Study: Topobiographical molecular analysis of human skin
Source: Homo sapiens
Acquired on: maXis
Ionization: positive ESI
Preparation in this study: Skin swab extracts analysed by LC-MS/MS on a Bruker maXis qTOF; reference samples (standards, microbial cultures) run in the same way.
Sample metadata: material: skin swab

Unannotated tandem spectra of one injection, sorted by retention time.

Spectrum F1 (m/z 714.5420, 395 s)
mass | 714.536 | 699.514 | 698.508 | 697.508 | 677.445 | 425.312 | 389.285 | 367.268 | 349.258 | 331.248 | 291.216 | 274.210 | 273.206 | 233.174 | 216.167 | 215.163 | 175.132 | 158.123 | 157.122 | 117.089 | 115.073 | 99.079
norm. int. | 100 | 2 | 4 | 8 | 3 | 1 | 2 | 1 | 2 | 4 | 2 | 1 | 8 | 3 | 2 | 17 | 2 | 4 | 27 | 3 | 1 | 3

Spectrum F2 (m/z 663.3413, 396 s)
mass | 663.335 | 661.444 | 660.514 | 584.456 | 583.436 | 583.372 | 563.395 | 544.388 | 543.384 | 511.742 | 499.375 | 365.132 | 363.249 | 309.130 | 283.261 | 283.112 | 277.166 | 239.087 | 195.060 | 151.034 | 142.937 | 133.081
norm. int. | 100 | 3 | 4 | 3 | 5 | 4 | 4 | 7 | 28 | 2 | 3 | 4 | 4 | 3 | 4 | 4 | 3 | 5 | 6 | 3 | 5 | 2

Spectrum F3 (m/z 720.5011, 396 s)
mass | 720.493 | 717.537 | 716.536 | 679.456 | 678.450 | 677.443 | 561.357 | 506.336 | 448.299 | 447.302 | 445.274 | 427.158 | 395.188 | 389.249 | 363.698 | 359.727 | 329.197 | 283.258 | 276.141 | 268.119 | 192.058 | 133.083
norm. int. | 100 | 5 | 2 | 2 | 7 | 28 | 1 | 1 | 2 | 2 | 2 | 2 | 2 | 3 | 1 | 1 | 2 | 2 | 1 | 1 | 1 | 2

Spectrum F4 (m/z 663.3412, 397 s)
mass | 663.333 | 661.451 | 660.510 | 584.441 | 583.436 | 583.386 | 575.270 | 561.394 | 544.387 | 543.387 | 490.315 | 415.256 | 373.246 | 366.292 | 283.262 | 265.100 | 239.084 | 210.120 | 195.058 | 177.111 | 166.085 | 133.086
norm. int. | 100 | 6 | 5 | 9 | 22 | 6 | 6 | 6 | 14 | 37 | 6 | 5 | 5 | 5 | 12 | 9 | 7 | 5 | 5 | 9 | 6 | 13

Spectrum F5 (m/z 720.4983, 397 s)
mass | 720.493 | 717.529 | 716.541 | 716.308 | 679.454 | 678.447 | 677.443 | 644.492 | 621.399 | 615.362 | 563.358 | 389.247 | 379.212 | 350.273 | 320.176 | 208.145 | 185.062 | 167.106 | 158.125 | 137.090 | 133.084 | 131.982
norm. int. | 100 | 5 | 4 | 3 | 7 | 8 | 28 | 10 | 3 | 2 | 3 | 5 | 3 | 2 | 3 | 3 | 2 | 2 | 3 | 3 | 2 | 3

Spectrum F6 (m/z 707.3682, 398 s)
mass | 707.360 | 704.534 | 703.536 | 627.464 | 608.423 | 607.428 | 606.423 | 605.419 | 590.423 | 588.415 | 587.410 | 504.298 | 427.297 | 408.278 | 366.143 | 365.133 | 363.247 | 283.266 | 265.167 | 221.136 | 177.113 | 133.085
norm. int. | 100 | 4 | 5 | 10 | 3 | 4 | 9 | 4 | 3 | 15 | 20 | 4 | 3 | 3 | 3 | 6 | 3 | 4 | 3 | 3 | 5 | 4

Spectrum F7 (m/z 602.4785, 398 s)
mass | 602.471 | 600.468 | 585.443 | 584.441 | 583.441 | 416.253 | 415.251 | 354.217 | 309.185 | 301.274 | 265.162 | 257.244 | 232.198 | 231.193 | 221.135 | 213.220 | 177.111 | 174.154 | 173.150 | 134.087 | 133.084 | 115.110
norm. int. | 16 | 100 | 14 | 25 | 74 | 8 | 19 | 10 | 9 | 9 | 10 | 16 | 20 | 19 | 8 | 11 | 15 | 12 | 22 | 10 | 21 | 8

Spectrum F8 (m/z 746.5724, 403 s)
mass | 746.564 | 744.440 | 739.486 | 738.978 | 730.529 | 729.537 | 671.041 | 547.327 | 544.307 | 525.293 | 379.417 | 375.223 | 325.202 | 304.091 | 298.163 | 284.264 | 283.262 | 274.182 | 178.115 | 177.111 | 175.100 | 128.150
norm. int. | 100 | 5 | 13 | 6 | 17 | 14 | 5 | 5 | 5 | 6 | 5 | 5 | 6 | 5 | 5 | 7 | 11 | 5 | 5 | 5 | 5 | 5

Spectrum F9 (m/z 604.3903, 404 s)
mass | 604.382 | 602.680 | 532.300 | 531.294 | 476.233 | 475.228 | 284.267 | 283.262 | 264.165 | 263.164 | 220.145 | 219.136 | 207.100 | 189.086 | 178.131 | 177.126 | 163.078 | 161.094 | 147.080 | 122.065 | 121.064 | 112.081
norm. int. | 71 | 9 | 8 | 22 | 11 | 50 | 18 | 27 | 18 | 91 | 11 | 29 | 57 | 7 | 19 | 100 | 35 | 17 | 7 | 7 | 21 | 8

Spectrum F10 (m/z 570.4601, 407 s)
mass | 570.456 | 568.457 | 567.993 | 555.437 | 554.434 | 553.428 | 418.294 | 406.741 | 372.236 | 371.227 | 327.196 | 315.294 | 283.175 | 281.189 | 272.270 | 243.154 | 221.142 | 185.958 | 183.207 | 177.113 | 133.087 | 97.101
norm. int. | 100 | 6 | 5 | 8 | 20 | 75 | 5 | 6 | 6 | 35 | 9 | 8 | 5 | 7 | 6 | 6 | 16 | 6 | 13 | 7 | 6 | 6

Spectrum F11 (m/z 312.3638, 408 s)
mass | 312.361 | 310.349 | 297.254 | 278.106 | 254.246 | 238.854 | 159.114 | 157.019 | 149.059 | 133.102 | 101.021 | 91.054
norm. int. | 100 | 1 | 2 | 2 | 2 | 2 | 2 | 2 | 2 | 2 | 2 | 2

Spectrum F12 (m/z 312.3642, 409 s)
mass | 312.361 | 310.375 | 297.231 | 296.364 | 293.240 | 239.238 | 221.190 | 217.202 | 211.147 | 209.012 | 203.181 | 201.185 | 193.159 | 161.134 | 159.116 | 155.139 | 149.132 | 149.058 | 105.031 | 99.078 | 97.101 | 95.088
norm. int. | 100 | 1 | 2 | 1 | 1 | 1 | 1 | 1 | 1 | 2 | 1 | 2 | 1 | 1 | 2 | 1 | 2 | 3 | 2 | 1 | 1 | 1

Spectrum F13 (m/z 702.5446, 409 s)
mass | 702.535 | 700.561 | 697.945 | 697.438 | 695.975 | 695.460 | 694.959 | 686.508 | 686.437 | 685.507 | 651.029 | 470.269 | 315.283 | 284.267 | 283.263 | 265.159 | 243.212 | 243.123 | 221.133 | 178.110 | 177.110 | 133.085
norm. int. | 100 | 9 | 10 | 11 | 14 | 7 | 17 | 19 | 10 | 23 | 7 | 7 | 7 | 17 | 29 | 9 | 8 | 7 | 11 | 7 | 11 | 20

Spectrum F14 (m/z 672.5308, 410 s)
mass | 672.525 | 656.506 | 655.497 | 565.990 | 408.313 | 386.428 | 350.701 | 332.194 | 331.186 | 324.915 | 307.264 | 289.236 | 283.326 | 283.261 | 233.169 | 231.195 | 210.117 | 173.152 | 168.105 | 157.116 | 121.062 | 115.110
norm. int. | 100 | 19 | 22 | 16 | 10 | 9 | 10 | 14 | 36 | 9 | 9 | 12 | 8 | 18 | 12 | 40 | 8 | 33 | 9 | 9 | 8 | 17

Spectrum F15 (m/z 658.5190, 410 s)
mass | 651.936 | 641.484 | 639.369 | 630.032 | 551.338 | 459.282 | 349.879 | 331.196 | 320.180 | 311.296 | 283.265 | 265.167 | 234.155 | 232.194 | 231.197 | 177.145 | 177.109 | 174.153 | 173.153 | 151.058 | 133.086 | 115.110
norm. int. | 17 | 100 | 18 | 19 | 16 | 20 | 16 | 21 | 18 | 16 | 65 | 16 | 18 | 23 | 47 | 18 | 38 | 18 | 36 | 21 | 27 | 55

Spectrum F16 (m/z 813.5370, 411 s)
mass | 813.538 | 809.530 | 808.500 | 805.514 | 805.028 | 774.461 | 706.746 | 651.024 | 597.011 | 525.291 | 501.245 | 481.268 | 438.232 | 382.202 | 375.201 | 311.293 | 284.264 | 283.262 | 240.245 | 157.084 | 133.084 | 95.086
norm. int. | 51 | 6 | 6 | 14 | 8 | 5 | 5 | 5 | 6 | 9 | 7 | 7 | 6 | 15 | 8 | 8 | 17 | 100 | 7 | 5 | 21 | 5

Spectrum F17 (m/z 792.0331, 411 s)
mass | 792.023 | 783.008 | 680.706 | 525.276 | 501.233 | 481.262 | 419.224 | 327.205 | 305.155 | 292.220 | 284.267 | 283.261 | 283.173 | 245.138 | 239.147 | 199.096 | 178.139 | 177.116 | 133.084 | 113.060 | 109.103 | 95.049
norm. int. | 57 | 6 | 5 | 7 | 8 | 8 | 6 | 9 | 7 | 5 | 32 | 100 | 6 | 8 | 10 | 6 | 5 | 5 | 13 | 5 | 6 | 9

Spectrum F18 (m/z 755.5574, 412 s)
mass | 755.547 | 752.957 | 752.452 | 331.246 | 291.219 | 283.263 | 274.205 | 273.203 | 233.171 | 216.167 | 215.163 | 177.108 | 176.134 | 175.132 | 159.134 | 158.124 | 157.122 | 133.085 | 117.091 | 115.075 | 99.079
norm. int. | 7 | 6 | 9 | 6 | 4 | 11 | 4 | 16 | 11 | 4 | 50 | 3 | 4 | 10 | 7 | 9 | 100 | 3 | 10 | 11 | 7

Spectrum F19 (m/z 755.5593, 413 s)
mass | 753.459 | 752.955 | 752.457 | 459.275 | 407.307 | 332.234 | 291.213 | 284.267 | 283.261 | 275.206 | 273.203 | 233.173 | 216.173 | 215.163 | 177.113 | 159.134 | 158.125 | 157.121 | 133.084 | 117.089 | 101.095 | 99.078
norm. int. | 21 | 26 | 26 | 10 | 10 | 9 | 14 | 9 | 36 | 10 | 23 | 13 | 11 | 35 | 10 | 9 | 10 | 100 | 10 | 9 | 16 | 10

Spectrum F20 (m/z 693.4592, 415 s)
mass | 693.454 | 691.460 | 669.949 | 645.769 | 614.331 | 454.045 | 435.264 | 380.727 | 313.203 | 283.261 | 273.836 | 243.141 | 221.139 | 210.114 | 199.123 | 190.127 | 176.096 | 168.104 | 155.096 | 146.093 | 142.119 | 124.082
norm. int. | 100 | 18 | 9 | 9 | 9 | 10 | 9 | 10 | 9 | 18 | 9 | 17 | 9 | 10 | 9 | 10 | 10 | 15 | 16 | 10 | 9 | 20

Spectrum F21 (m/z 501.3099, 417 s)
mass | 499.373 | 498.346 | 422.354 | 421.351 | 408.302 | 377.314 | 367.274 | 349.254 | 315.288 | 277.212 | 271.258 | 239.150 | 233.174 | 181.064 | 177.092 | 175.133 | 171.101 | 163.073 | 154.926 | 133.085 | 117.957 | 117.090
norm. int. | 9 | 15 | 28 | 100 | 9 | 10 | 19 | 9 | 19 | 9 | 13 | 30 | 17 | 9 | 22 | 10 | 11 | 10 | 9 | 11 | 9 | 10

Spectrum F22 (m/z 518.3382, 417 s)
mass | 515.359 | 443.333 | 439.381 | 438.379 | 422.354 | 421.350 | 377.193 | 331.180 | 284.157 | 281.242 | 239.148 | 231.180 | 230.114 | 223.851 | 215.150 | 208.136 | 199.103 | 177.121 | 177.091 | 169.014 | 133.084 | 115.074
norm. int. | 6 | 7 | 17 | 40 | 25 | 100 | 10 | 6 | 6 | 6 | 14 | 6 | 6 | 6 | 7 | 7 | 7 | 6 | 17 | 7 | 7 | 10

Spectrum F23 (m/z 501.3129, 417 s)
mass | 499.365 | 498.369 | 467.793 | 431.163 | 423.357 | 422.357 | 421.349 | 420.741 | 286.168 | 281.242 | 239.146 | 199.121 | 177.108 | 177.087 | 176.997 | 166.126 | 137.976 | 133.083 | 117.090 | 116.083 | 115.113 | 108.084
norm. int. | 11 | 11 | 9 | 7 | 7 | 15 | 100 | 7 | 7 | 7 | 15 | 7 | 6 | 7 | 7 | 7 | 6 | 15 | 8 | 7 | 7 | 8

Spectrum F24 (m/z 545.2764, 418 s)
mass | 545.271 | 543.324 | 531.388 | 509.410 | 491.367 | 467.416 | 442.315 | 425.317 | 417.749 | 337.273 | 308.258 | 294.894 | 263.174 | 263.141 | 229.141 | 177.111 | 168.103 | 155.097 | 142.936 | 125.001 | 107.005 | 106.074
norm. int. | 100 | 5 | 4 | 4 | 7 | 7 | 4 | 5 | 4 | 7 | 4 | 4 | 4 | 4 | 8 | 4 | 4 | 4 | 6 | 6 | 4 | 4

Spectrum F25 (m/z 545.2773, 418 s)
mass | 545.272 | 543.328 | 542.365 | 510.387 | 509.367 | 467.409 | 466.405 | 465.373 | 441.320 | 431.159 | 421.344 | 421.295 | 377.261 | 353.265 | 338.276 | 337.275 | 333.237 | 287.147 | 229.141 | 211.204 | 142.938 | 124.079
norm. int. | 100 | 2 | 2 | 2 | 2 | 2 | 3 | 4 | 1 | 1 | 3 | 1 | 2 | 2 | 2 | 3 | 1 | 1 | 5 | 2 | 7 | 1

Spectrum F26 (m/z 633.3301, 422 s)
mass | 633.324 | 631.442 | 631.407 | 631.239 | 630.238 | 623.442 | 537.312 | 533.796 | 514.374 | 513.371 | 334.208 | 318.191 | 312.308 | 311.286 | 265.162 | 239.090 | 214.104 | 177.113 | 168.105 | 155.097 | 144.071 | 142.937
norm. int. | 100 | 10 | 9 | 5 | 6 | 6 | 5 | 5 | 8 | 15 | 4 | 4 | 5 | 7 | 9 | 8 | 5 | 5 | 4 | 7 | 4 | 8

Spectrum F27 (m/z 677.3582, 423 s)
mass | 677.351 | 675.459 | 657.496 | 656.494 | 576.406 | 558.410 | 557.397 | 450.325 | 426.942 | 366.142 | 365.133 | 335.686 | 333.289 | 315.286 | 313.316 | 287.178 | 283.265 | 236.815 | 231.194 | 177.110 | 133.087 | 115.112
norm. int. | 100 | 10 | 4 | 4 | 4 | 5 | 19 | 4 | 4 | 4 | 6 | 4 | 3 | 4 | 4 | 3 | 5 | 4 | 5 | 8 | 4 | 4

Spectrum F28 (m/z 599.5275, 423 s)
mass | 565.413 | 545.546 | 507.089 | 378.268 | 376.144 | 371.226 | 369.190 | 364.897 | 351.666 | 321.091 | 312.258 | 311.254 | 297.275 | 291.289 | 288.264 | 261.110 | 169.125 | 155.102 | 133.085 | 117.094 | 111.087 | 109.103
norm. int. | 4 | 5 | 4 | 4 | 4 | 3 | 4 | 5 | 6 | 4 | 26 | 100 | 4 | 4 | 4 | 4 | 6 | 5 | 10 | 4 | 5 | 5

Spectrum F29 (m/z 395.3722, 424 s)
mass | 393.179 | 378.329 | 377.327 | 375.212 | 351.271 | 329.316 | 315.304 | 312.823 | 299.266 | 247.232 | 241.194 | 213.163 | 195.123 | 173.125 | 159.116 | 145.097 | 139.151 | 133.090 | 131.087 | 125.154 | 123.119 | 105.069
norm. int. | 15 | 29 | 100 | 14 | 14 | 15 | 18 | 14 | 13 | 13 | 20 | 13 | 75 | 14 | 36 | 16 | 14 | 20 | 17 | 13 | 22 | 16

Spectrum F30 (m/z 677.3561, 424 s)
mass | 677.349 | 675.466 | 598.390 | 597.460 | 574.403 | 558.398 | 557.404 | 513.369 | 492.969 | 365.137 | 352.166 | 344.880 | 338.112 | 333.239 | 314.870 | 283.259 | 239.088 | 212.131 | 161.116 | 141.113 | 133.081 | 87.045
norm. int. | 100 | 30 | 6 | 6 | 6 | 9 | 35 | 5 | 5 | 8 | 5 | 5 | 5 | 6 | 5 | 9 | 5 | 5 | 8 | 6 | 8 | 5

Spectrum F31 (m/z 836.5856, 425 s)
mass | 836.577 | 834.627 | 833.637 | 832.625 | 815.606 | 795.528 | 794.527 | 793.524 | 679.443 | 506.334 | 447.288 | 311.290 | 298.747 | 273.206 | 269.244 | 243.157 | 217.166 | 177.117 | 168.110 | 146.095 | 133.083 | 117.088
norm. int. | 100 | 2 | 3 | 12 | 3 | 3 | 6 | 18 | 2 | 2 | 2 | 3 | 2 | 2 | 2 | 2 | 2 | 2 | 2 | 2 | 2 | 3

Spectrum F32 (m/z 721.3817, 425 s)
mass | 721.375 | 696.053 | 642.507 | 642.419 | 620.438 | 603.430 | 601.422 | 557.403 | 376.989 | 353.159 | 342.683 | 331.256 | 311.291 | 310.181 | 222.141 | 215.124 | 206.139 | 199.121 | 184.070 | 133.084 | 124.078 | 102.968
norm. int. | 100 | 10 | 15 | 8 | 9 | 10 | 44 | 8 | 11 | 7 | 9 | 7 | 13 | 10 | 8 | 7 | 7 | 9 | 8 | 10 | 9 | 7

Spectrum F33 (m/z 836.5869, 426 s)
mass | 836.578 | 834.640 | 833.632 | 833.255 | 832.622 | 832.546 | 794.529 | 793.528 | 521.353 | 427.204 | 215.165 | 157.123 | 140.076
norm. int. | 100 | 1 | 7 | 1 | 6 | 1 | 4 | 12 | 1 | 1 | 1 | 2 | 1

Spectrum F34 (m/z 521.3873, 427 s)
mass | 521.382 | 515.849 | 515.350 | 513.370 | 512.869 | 497.047 | 472.825 | 468.843 | 417.236 | 414.760 | 381.286 | 330.725 | 298.246 | 197.106 | 187.112 | 177.110 | 160.970 | 143.107 | 133.087 | 127.108 | 111.071 | 102.067
norm. int. | 100 | 15 | 18 | 45 | 55 | 11 | 13 | 9 | 16 | 17 | 9 | 10 | 9 | 10 | 11 | 10 | 10 | 8 | 9 | 9 | 10 | 8

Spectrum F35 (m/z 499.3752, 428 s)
mass | 499.371 | 497.361 | 496.781 | 494.829 | 493.826 | 493.336 | 491.855 | 491.358 | 490.856 | 482.405 | 449.848 | 421.187 | 420.733 | 385.229 | 384.234 | 315.219 | 267.162 | 199.121 | 199.067 | 177.110 | 133.085 | 124.089
norm. int. | 100 | 18 | 10 | 10 | 14 | 34 | 22 | 40 | 74 | 10 | 13 | 11 | 9 | 10 | 18 | 10 | 11 | 9 | 10 | 9 | 16 | 11

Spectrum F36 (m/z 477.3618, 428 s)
mass | 477.358 | 474.314 | 471.825 | 471.322 | 470.351 | 469.852 | 469.342 | 468.843 | 468.507 | 441.310 | 378.214 | 374.269 | 373.204 | 371.780 | 369.300 | 362.221 | 312.159 | 233.067 | 221.140 | 221.120 | 162.989 | 124.085
norm. int. | 44 | 16 | 26 | 37 | 15 | 13 | 24 | 100 | 10 | 11 | 8 | 13 | 14 | 8 | 9 | 8 | 9 | 8 | 11 | 9 | 10 | 10

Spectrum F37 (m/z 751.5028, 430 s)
mass | 751.496 | 640.158 | 503.000 | 497.934 | 446.422 | 427.210 | 408.061 | 389.247 | 367.213 | 361.725 | 359.407 | 336.265 | 318.202 | 311.294 | 300.182 | 295.690 | 221.130 | 183.036 | 177.108 | 133.087 | 108.084 | 102.067
norm. int. | 100 | 6 | 6 | 6 | 7 | 12 | 7 | 6 | 6 | 6 | 6 | 5 | 6 | 13 | 5 | 6 | 6 | 6 | 6 | 9 | 6 | 6

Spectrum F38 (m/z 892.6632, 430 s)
mass | 892.658 | 876.618 | 875.622 | 835.849 | 799.793 | 715.617 | 638.972 | 588.391 | 518.225 | 428.208 | 395.358 | 383.237 | 309.285 | 309.186 | 285.295 | 279.169 | 219.117 | 199.126 | 181.048 | 133.087 | 117.092 | 89.056
norm. int. | 100 | 7 | 7 | 5 | 4 | 4 | 4 | 4 | 5 | 4 | 4 | 4 | 4 | 8 | 5 | 4 | 4 | 5 | 5 | 4 | 4 | 4

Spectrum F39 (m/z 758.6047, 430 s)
mass | 758.596 | 754.505 | 713.534 | 524.344 | 515.915 | 406.236 | 402.323 | 401.904 | 388.251 | 377.800 | 363.213 | 325.267 | 311.293 | 307.250 | 282.881 | 249.095 | 231.196 | 227.162 | 221.136 | 199.124 | 133.086 | 102.067
norm. int. | 100 | 7 | 9 | 7 | 8 | 9 | 9 | 6 | 6 | 7 | 6 | 12 | 14 | 6 | 6 | 6 | 11 | 7 | 7 | 6 | 18 | 7

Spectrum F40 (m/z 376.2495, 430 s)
mass | 376.245 | 357.273 | 337.181 | 333.308 | 328.141 | 322.247 | 307.138 | 289.131 | 272.203 | 247.127 | 245.104 | 233.176 | 231.093 | 219.061 | 209.075 | 203.110 | 202.103 | 176.130 | 174.088 | 168.038 | 145.016 | 117.086
norm. int. | 100 | 6 | 7 | 10 | 6 | 8 | 10 | 10 | 8 | 8 | 12 | 6 | 6 | 7 | 6 | 28 | 6 | 7 | 12 | 6 | 6 | 7

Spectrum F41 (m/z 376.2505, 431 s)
mass | 376.247 | 365.771 | 365.186 | 357.307 | 357.067 | 349.202 | 337.173 | 333.150 | 311.196 | 290.140 | 289.128 | 248.023 | 244.165 | 231.093 | 218.111 | 203.108 | 195.123 | 182.090 | 174.089 | 125.134 | 117.086 | 115.111
norm. int. | 100 | 5 | 9 | 6 | 5 | 6 | 5 | 5 | 5 | 5 | 8 | 6 | 6 | 9 | 6 | 10 | 6 | 5 | 6 | 5 | 5 | 5

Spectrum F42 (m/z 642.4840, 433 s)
mass | 642.480 | 378.287 | 354.267 | 353.264 | 318.943 | 311.287 | 309.192 | 265.164 | 243.149 | 233.177 | 232.130 | 231.195 | 221.136 | 190.117 | 177.108 | 173.153 | 155.099 | 133.086 | 131.070 | 124.078 | 111.075 | 102.067
norm. int. | 100 | 10 | 10 | 43 | 9 | 20 | 11 | 20 | 13 | 11 | 9 | 17 | 28 | 13 | 17 | 17 | 23 | 24 | 9 | 16 | 9 | 10

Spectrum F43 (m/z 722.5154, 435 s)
mass | 722.508 | 719.951 | 719.558 | 718.561 | 369.294 | 339.716 | 331.195 | 327.983 | 311.295 | 283.269 | 265.168 | 251.151 | 243.150 | 221.137 | 199.125 | 177.111 | 166.090 | 155.101 | 146.093 | 133.084 | 124.082 | 117.090
norm. int. | 100 | 9 | 9 | 12 | 9 | 12 | 10 | 9 | 19 | 9 | 19 | 11 | 15 | 23 | 22 | 43 | 8 | 12 | 27 | 59 | 19 | 15

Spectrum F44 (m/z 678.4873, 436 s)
mass | 678.485 | 675.535 | 573.346 | 568.789 | 490.958 | 463.332 | 449.937 | 371.271 | 341.198 | 337.101 | 326.120 | 311.290 | 283.255 | 256.155 | 243.141 | 243.116 | 234.788 | 231.071 | 221.136 | 177.111 | 155.099 | 133.083
norm. int. | 100 | 7 | 8 | 6 | 7 | 7 | 8 | 6 | 7 | 8 | 6 | 17 | 9 | 6 | 7 | 8 | 7 | 7 | 18 | 9 | 7 | 12

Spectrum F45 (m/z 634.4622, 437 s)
mass | 634.457 | 311.293 | 276.153 | 265.164 | 254.144 | 243.149 | 232.128 | 221.137 | 210.116 | 199.124 | 190.118 | 188.102 | 177.111 | 168.106 | 166.090 | 155.097 | 146.094 | 144.075 | 133.085 | 124.079 | 117.089 | 102.067
norm. int. | 96 | 26 | 20 | 33 | 39 | 34 | 30 | 49 | 20 | 41 | 20 | 30 | 100 | 24 | 41 | 24 | 38 | 23 | 83 | 24 | 27 | 37

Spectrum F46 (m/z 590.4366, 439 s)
mass | 590.429 | 441.263 | 311.296 | 283.261 | 265.162 | 250.084 | 243.149 | 232.073 | 221.137 | 215.133 | 199.123 | 190.120 | 177.110 | 168.106 | 166.092 | 164.103 | 155.099 | 146.093 | 134.089 | 133.086 | 124.079 | 102.067
norm. int. | 100 | 9 | 9 | 12 | 16 | 8 | 15 | 7 | 25 | 9 | 18 | 8 | 55 | 20 | 8 | 7 | 17 | 50 | 16 | 59 | 47 | 31

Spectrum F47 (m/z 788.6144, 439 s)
mass | 788.606 | 786.987 | 777.503 | 772.593 | 771.580 | 724.993 | 700.598 | 648.688 | 463.936 | 449.261 | 347.274 | 312.289 | 311.297 | 289.237 | 243.154 | 231.193 | 215.130 | 212.145 | 174.155 | 173.154 | 134.090 | 133.083
norm. int. | 100 | 8 | 5 | 6 | 6 | 6 | 5 | 5 | 5 | 5 | 8 | 6 | 14 | 11 | 5 | 10 | 5 | 5 | 6 | 13 | 5 | 7

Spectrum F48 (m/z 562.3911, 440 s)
mass | 562.383 | 556.856 | 556.401 | 556.346 | 554.373 | 553.872 | 384.235 | 378.283 | 368.243 | 319.201 | 300.192 | 284.268 | 283.261 | 263.232 | 243.150 | 221.136 | 199.122 | 177.111 | 175.133 | 155.102 | 133.084 | 124.078
norm. int. | 100 | 10 | 11 | 10 | 11 | 18 | 8 | 9 | 9 | 9 | 9 | 13 | 81 | 13 | 11 | 15 | 13 | 11 | 9 | 9 | 16 | 12

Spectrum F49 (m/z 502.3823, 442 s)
mass | 502.380 | 500.334 | 499.231 | 490.866 | 490.809 | 482.405 | 446.716 | 433.172 | 413.214 | 284.262 | 283.259 | 254.154 | 197.108 | 197.067 | 194.136 | 193.129 | 177.115 | 155.097 | 154.093 | 146.088 | 133.087 | 131.108
norm. int. | 100 | 23 | 13 | 14 | 14 | 18 | 16 | 19 | 16 | 34 | 54 | 14 | 14 | 13 | 12 | 12 | 21 | 13 | 14 | 13 | 34 | 14

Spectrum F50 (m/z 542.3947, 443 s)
mass | 542.392 | 539.337 | 536.845 | 536.351 | 534.384 | 533.874 | 325.901 | 287.176 | 287.153 | 285.272 | 284.266 | 283.261 | 265.164 | 243.152 | 212.134 | 199.122 | 177.113 | 167.096 | 166.087 | 155.101 | 146.093 | 133.086
norm. int. | 44 | 10 | 11 | 14 | 14 | 28 | 9 | 11 | 8 | 7 | 28 | 100 | 11 | 22 | 10 | 15 | 27 | 7 | 8 | 12 | 15 | 35

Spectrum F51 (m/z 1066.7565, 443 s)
mass | 1064.606 | 1054.279 | 1024.558 | 970.454 | 965.734 | 956.901 | 948.830 | 936.595 | 935.620 | 935.575 | 887.783 | 883.487 | 790.486 | 642.333 | 601.309 | 466.057 | 311.215 | 284.267 | 283.260 | 208.070 | 150.136 | 133.082
norm. int. | 11 | 8 | 11 | 9 | 8 | 8 | 9 | 9 | 9 | 15 | 10 | 8 | 9 | 10 | 8 | 8 | 9 | 23 | 100 | 9 | 8 | 15

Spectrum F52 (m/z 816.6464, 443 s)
mass | 816.641 | 813.455 | 813.282 | 786.941 | 771.572 | 753.047 | 746.427 | 744.452 | 466.671 | 461.335 | 423.482 | 390.468 | 367.255 | 355.318 | 312.301 | 311.291 | 243.166 | 201.022 | 199.123 | 177.110 | 173.151 | 124.082
norm. int. | 100 | 7 | 11 | 7 | 9 | 8 | 8 | 8 | 8 | 7 | 9 | 8 | 7 | 9 | 8 | 21 | 7 | 10 | 12 | 10 | 11 | 14

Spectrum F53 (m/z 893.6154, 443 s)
mass | 893.615 | 891.565 | 890.666 | 890.592 | 889.659 | 888.553 | 851.564 | 635.316 | 311.292 | 157.121
norm. int. | 71 | 100 | 9 | 3 | 12 | 3 | 7 | 4 | 5 | 4

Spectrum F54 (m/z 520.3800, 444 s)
mass | 520.374 | 517.347 | 514.833 | 514.337 | 512.873 | 512.360 | 511.940 | 511.866 | 503.348 | 370.773 | 351.741 | 348.768 | 313.946 | 285.270 | 284.264 | 283.261 | 282.186 | 243.157 | 199.112 | 188.101 | 146.085 | 133.088
norm. int. | 48 | 6 | 8 | 8 | 9 | 17 | 6 | 31 | 6 | 11 | 6 | 7 | 6 | 9 | 14 | 100 | 6 | 7 | 6 | 5 | 5 | 6

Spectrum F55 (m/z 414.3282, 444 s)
mass | 414.327 | 394.335 | 393.353 | 381.298 | 362.142 | 319.679 | 304.094 | 295.260 | 291.164 | 283.236 | 273.027 | 269.217 | 232.115 | 198.894 | 160.983 | 150.968 | 148.974 | 147.118 | 127.990
norm. int. | 100 | 11 | 11 | 11 | 20 | 11 | 11 | 10 | 15 | 12 | 24 | 11 | 13 | 12 | 13 | 12 | 12 | 13 | 12

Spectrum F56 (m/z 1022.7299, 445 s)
mass | 1022.719 | 1007.725 | 1005.688 | 1002.563 | 954.037 | 935.576 | 892.939 | 891.568 | 827.959 | 803.587 | 794.573 | 690.979 | 496.977 | 326.142 | 285.268 | 284.265 | 283.262 | 265.161 | 233.070 | 221.140 | 193.063 | 102.073
norm. int. | 100 | 10 | 9 | 7 | 9 | 7 | 8 | 7 | 7 | 9 | 8 | 7 | 7 | 7 | 9 | 35 | 74 | 9 | 11 | 8 | 7 | 9

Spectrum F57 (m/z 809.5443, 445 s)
mass | 809.539 | 808.021 | 806.040 | 805.521 | 799.993 | 799.487 | 798.517 | 737.055 | 736.852 | 733.486 | 557.396 | 470.321 | 441.229 | 410.761 | 365.691 | 312.292 | 311.292 | 239.154 | 232.127 | 221.133 | 183.952 | 133.085
norm. int. | 100 | 6 | 7 | 5 | 3 | 3 | 3 | 3 | 3 | 4 | 3 | 3 | 4 | 3 | 3 | 5 | 9 | 3 | 5 | 4 | 3 | 4

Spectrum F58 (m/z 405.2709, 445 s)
mass | 405.267 | 403.361 | 398.297 | 397.788 | 397.282 | 391.340 | 386.283 | 385.347 | 347.170 | 307.143 | 289.237 | 289.130 | 272.198 | 231.192 | 231.089 | 214.156 | 205.104 | 203.108 | 175.132 | 173.155 | 171.136 | 115.112
norm. int. | 100 | 6 | 7 | 12 | 10 | 12 | 10 | 13 | 7 | 10 | 6 | 10 | 6 | 7 | 7 | 14 | 7 | 7 | 6 | 16 | 39 | 9

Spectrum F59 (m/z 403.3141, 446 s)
mass | 401.414 | 400.413 | 395.315 | 395.228 | 394.808 | 384.231 | 383.344 | 382.413 | 347.174 | 307.142 | 291.130 | 243.177 | 229.090 | 214.153 | 203.110 | 175.128 | 174.089 | 173.154 | 172.139 | 171.137 | 117.089 | 101.060
norm. int. | 54 | 32 | 32 | 19 | 34 | 17 | 20 | 27 | 44 | 21 | 18 | 24 | 17 | 32 | 42 | 21 | 27 | 44 | 24 | 100 | 17 | 17

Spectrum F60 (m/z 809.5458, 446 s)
mass | 809.537 | 808.017 | 807.549 | 807.502 | 806.526 | 805.521 | 800.003 | 792.198 | 791.678 | 724.864 | 595.337 | 493.290 | 485.112 | 404.791 | 384.250 | 383.233 | 312.295 | 311.291 | 233.069 | 209.012 | 192.961 | 133.087
norm. int. | 100 | 2 | 3 | 3 | 4 | 2 | 3 | 2 | 3 | 2 | 2 | 2 | 3 | 2 | 2 | 2 | 5 | 11 | 3 | 3 | 2 | 3

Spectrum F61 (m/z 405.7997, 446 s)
mass | 397.792 | 397.290 | 394.807 | 391.344 | 385.807 | 348.652 | 330.229 | 299.242 | 251.048 | 250.100 | 249.106 | 243.170 | 233.203 | 231.086 | 227.171 | 214.154 | 203.110 | 191.058 | 185.138 | 173.153 | 171.134 | 115.112
norm. int. | 61 | 61 | 66 | 78 | 30 | 32 | 65 | 48 | 46 | 46 | 51 | 61 | 34 | 100 | 32 | 33 | 34 | 44 | 56 | 49 | 49 | 44

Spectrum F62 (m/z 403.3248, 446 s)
mass | 401.418 | 400.408 | 397.282 | 397.195 | 395.306 | 347.179 | 307.142 | 289.129 | 249.105 | 231.198 | 214.157 | 212.180 | 203.111 | 191.054 | 185.135 | 174.089 | 173.152 | 171.136 | 155.072 | 137.980 | 133.055 | 131.002
norm. int. | 47 | 69 | 100 | 34 | 58 | 51 | 48 | 45 | 52 | 64 | 47 | 32 | 75 | 57 | 34 | 32 | 88 | 42 | 31 | 32 | 31 | 31

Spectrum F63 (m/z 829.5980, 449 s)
mass | 829.587 | 485.281 | 377.800 | 353.225 | 325.769 | 309.187 | 303.256 | 286.181 | 284.267 | 283.263 | 265.166 | 243.153 | 222.138 | 221.137 | 199.122 | 178.113 | 177.110 | 175.097 | 155.097 | 133.084 | 117.089 | 102.067
norm. int. | 36 | 12 | 13 | 15 | 13 | 18 | 17 | 14 | 44 | 100 | 33 | 19 | 19 | 35 | 31 | 18 | 76 | 18 | 18 | 58 | 23 | 22
